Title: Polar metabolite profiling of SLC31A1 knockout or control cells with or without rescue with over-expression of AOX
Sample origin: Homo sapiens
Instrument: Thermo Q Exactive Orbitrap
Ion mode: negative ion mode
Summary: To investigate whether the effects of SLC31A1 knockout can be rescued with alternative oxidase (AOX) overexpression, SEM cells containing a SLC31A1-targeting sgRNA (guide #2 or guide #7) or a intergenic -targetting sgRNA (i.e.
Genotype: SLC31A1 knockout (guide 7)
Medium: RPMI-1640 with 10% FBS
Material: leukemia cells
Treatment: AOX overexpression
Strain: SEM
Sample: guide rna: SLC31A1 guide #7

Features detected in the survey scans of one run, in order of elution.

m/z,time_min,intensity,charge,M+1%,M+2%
154.006,7.47,6.7e4,-,-,-
324.066,7.50,3.7e5,-,-,-
165.020,7.50,3.3e5,-,-,-
229.036,7.50,2.3e5,-,-,-
403.062,7.50,2.0e5,-,-,-
96.978,7.50,1.5e5,-,-,-
272.944,7.50,1.1e5,-,-,-
381.032,7.50,9.9e4,-,-,-
140.035,7.50,9.4e4,-,-,-
129.031,7.50,9.1e4,-,-,-
404.045,7.50,8.6e4,-,-,-
112.999,7.50,8.1e4,-,-,-
211.025,7.50,7.7e4,-,-,-
170.046,7.50,6.8e4,-,-,-
131.035,7.52,1.3e6,-,-,-
87.009,7.52,1.0e6,-,-,-
218.031,7.52,4.5e5,-,-,-
76.970,7.52,3.7e5,-,-,-
95.980,7.52,2.3e5,-,-,-
74.025,7.52,2.0e5,-,-,-
364.054,7.52,1.4e5,-,-,-
151.997,7.52,1.3e5,-,-,-
396.971,7.52,1.3e5,-,-,-
390.077,7.52,1.2e5,-,-,-
172.958,7.52,9.3e4,-,-,-
202.044,7.52,7.6e4,-,-,-
571.077,7.54,1.2e5,-,-,-
437.075,7.54,7.4e4,-,-,-
219.176,7.55,2.8e5,-,-,-
432.084,7.55,2.8e5,-,-,-
434.084,7.55,1.9e5,-,-,-
163.017,7.55,1.4e5,-,-,-
185.987,7.55,1.2e5,-,-,-
135.986,7.55,7.8e4,-,-,-
174.041,7.55,7.2e4,-,-,-
407.064,7.55,6.8e4,-,-,-
379.052,7.57,7.0e4,-,-,-
377.054,7.57,1.6e5,-,-,-
109.041,7.57,1.3e5,-,-,-
390.049,7.57,1.3e5,-,-,-
154.004,7.57,1.2e5,-,-,-
301.057,7.57,1.2e5,-,-,-
262.057,7.57,1.2e5,-,-,-
381.079,7.59,9.7e4,-,-,-
319.068,7.60,4.4e5,-,-,-
311.063,7.60,2.0e5,1,7,-
100.040,7.60,1.4e5,-,-,-
153.031,7.60,1.1e5,-,-,-
171.067,7.60,1.1e5,-,-,-
353.009,7.60,1.0e5,-,-,-
170.010,7.60,1.0e5,-,-,-
135.057,7.60,1.0e5,-,-,-
321.065,7.60,9.2e4,-,-,-
192.040,7.60,9.2e4,-,-,-
467.085,7.60,7.5e4,-,-,-
143.072,7.60,7.5e4,-,-,-
309.083,7.60,7.5e4,-,-,-
433.081,7.62,1.2e6,-,-,-
391.089,7.62,6.4e5,-,-,-
362.042,7.62,5.7e5,-,-,-
363.075,7.62,5.1e5,-,-,-
378.050,7.62,3.6e5,-,-,-
477.070,7.62,3.0e5,1,19,-
380.053,7.62,2.2e5,-,-,-
295.068,7.62,2.2e5,-,-,-
495.080,7.62,2.1e5,1,32,-
331.049,7.62,2.1e5,-,-,-
173.046,7.62,1.5e5,-,-,-
362.079,7.62,1.5e5,-,-,-
132.038,7.62,1.4e5,-,-,-
234.062,7.62,1.3e5,-,-,-
204.052,7.62,1.2e5,-,-,-
87.045,7.62,1.0e5,-,-,-
157.087,7.62,1.0e5,-,-,-
475.055,7.62,8.9e4,-,-,-
423.096,7.62,8.9e4,-,-,-
421.080,7.62,8.2e4,-,-,-
503.087,7.62,7.3e4,-,-,-
420.087,7.62,7.3e4,-,-,-
494.083,7.62,7.3e4,-,-,-
448.079,7.62,6.9e4,-,-,-
379.033,7.62,6.8e4,-,-,-
381.049,7.64,7.6e5,1,15,-
376.051,7.64,2.2e5,-,-,-
395.064,7.64,1.5e5,-,-,-
361.058,7.64,1.2e5,-,-,-
465.070,7.64,9.9e4,-,-,-
80.965,7.65,1.0e6,-,-,-
191.056,7.65,5.0e5,-,-,-
362.055,7.65,4.2e5,-,-,-
91.022,7.65,3.7e5,-,-,-
419.085,7.65,2.9e5,-,-,-
223.046,7.65,2.7e5,-,-,-
375.057,7.65,1.6e5,-,-,-
380.065,7.65,1.6e5,1,33,-
160.025,7.65,1.3e5,-,-,-
392.093,7.65,1.3e5,-,-,-
351.075,7.65,1.2e5,-,-,-
476.074,7.65,1.1e5,-,-,-
447.077,7.65,1.1e5,-,-,-
